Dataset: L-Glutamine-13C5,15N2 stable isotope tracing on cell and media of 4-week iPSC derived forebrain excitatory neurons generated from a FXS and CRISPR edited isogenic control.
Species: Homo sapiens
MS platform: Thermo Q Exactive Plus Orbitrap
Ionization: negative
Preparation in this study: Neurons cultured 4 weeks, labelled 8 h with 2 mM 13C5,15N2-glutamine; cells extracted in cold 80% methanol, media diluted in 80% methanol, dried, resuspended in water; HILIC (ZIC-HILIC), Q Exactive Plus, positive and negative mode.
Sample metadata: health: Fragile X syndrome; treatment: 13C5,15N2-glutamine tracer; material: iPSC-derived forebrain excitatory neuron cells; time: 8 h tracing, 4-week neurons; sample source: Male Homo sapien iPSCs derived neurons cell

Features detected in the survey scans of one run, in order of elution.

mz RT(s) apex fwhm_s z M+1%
235.084 789 6.9e4 4 - -
247.095 789 6.8e4 6 - -
312.122 789 6.7e4 4 - -
191.057 790 4.9e5 27 - -
135.030 790 4.8e5 7 - -
200.057 790 4.7e5 22 - -
138.030 790 4.7e5 27 - -
94.003 790 4.7e5 7 - -
94.029 790 4.6e5 40 - -
176.046 790 4.6e5 7 - -
160.062 790 4.6e5 6 - -
113.034 790 4.6e5 40 - -
147.030 790 4.5e5 25 - -
185.083 790 4.4e5 25 - -
151.050 790 4.4e5 26 - -
204.089 790 4.2e5 27 - -
179.057 790 4.2e5 27 - -
193.072 790 4.2e5 29 - -
196.062 790 4.2e5 7 - -
213.089 790 4.1e5 26 - -
134.071 790 4.1e5 27 - -
96.055 790 4.1e5 26 - -
135.067 790 4.0e5 6 - -
174.078 790 4.0e5 26 - -
89.013 790 3.9e5 9 - -
212.094 790 3.9e5 10 - -
178.062 790 3.9e5 6 - -
183.067 790 3.8e5 25 - -
161.082 790 3.8e5 27 - -
114.019 790 3.8e5 39 - -
76.003 790 3.8e5 13 - -
162.078 790 3.7e5 6 - -
151.062 790 3.7e5 6 - -
119.060 790 3.7e5 26 - -
158.035 790 3.7e5 25 - -
76.987 790 3.7e5 4 - -
199.062 790 3.6e5 25 - -
96.008 790 3.6e5 40 - -
135.019 790 3.6e5 23 - -
159.030 790 3.5e5 26 - -
165.077 790 3.5e5 25 - -
199.073 790 3.5e5 6 - -
191.093 790 3.4e5 27 - -
176.057 790 3.4e5 23 - -
211.073 790 3.4e5 9 - -
127.050 790 3.4e5 26 - -
142.040 790 3.4e5 7 - -
203.093 790 3.4e5 27 - -
156.056 790 3.3e5 26 - -
230.105 790 3.2e5 6 - -
217.073 790 3.2e5 23 - -
200.094 790 3.1e5 40 - -
203.057 790 3.1e5 23 - -
98.035 790 3.1e5 6 - -
172.051 790 3.1e5 26 - -
164.082 790 3.0e5 27 - -
226.073 790 3.0e5 5 - -
232.084 790 3.0e5 10 - -
137.046 790 3.0e5 25 - -
162.030 790 3.0e5 26 - -
241.084 790 3.0e5 14 1 6
190.062 790 3.0e5 25 - -
180.077 790 3.0e5 23 - -
229.084 790 2.9e5 6 - -
177.041 790 2.9e5 23 - -
170.046 790 2.9e5 7 - -
219.088 790 2.8e5 7 - -
185.046 790 2.8e5 26 - -
169.051 790 2.8e5 26 - -
155.035 790 2.7e5 7 - -
218.068 790 2.7e5 7 - -
176.082 790 2.7e5 27 - -
149.035 790 2.7e5 26 - -
207.088 790 2.6e5 7 - -
240.089 790 2.6e5 13 - -
123.030 790 2.6e5 6 - -
146.046 790 2.5e5 7 - -
104.024 790 2.4e5 7 - -
244.084 790 2.4e5 6 - -
237.089 790 2.4e5 5 1 7
158.071 790 2.4e5 26 - -
115.029 790 2.4e5 9 - -
97.003 790 2.3e5 6 - -
119.035 790 2.2e5 6 - -
84.019 790 2.2e5 6 - -
215.093 790 2.2e5 26 - -
188.094 790 2.1e5 23 - -
253.084 790 2.1e5 6 - -
230.068 790 2.1e5 7 - -
213.078 790 2.1e5 30 - -
189.041 790 2.1e5 25 - -
220.084 790 2.0e5 6 - -
182.056 790 2.0e5 27 - -
94.040 790 2.0e5 26 - -
126.030 790 2.0e5 27 - -
192.077 790 2.0e5 26 - -
182.047 790 2.0e5 23 - -
212.057 790 2.0e5 23 - -
246.100 790 1.9e5 7 - -
141.030 790 1.9e5 26 - -
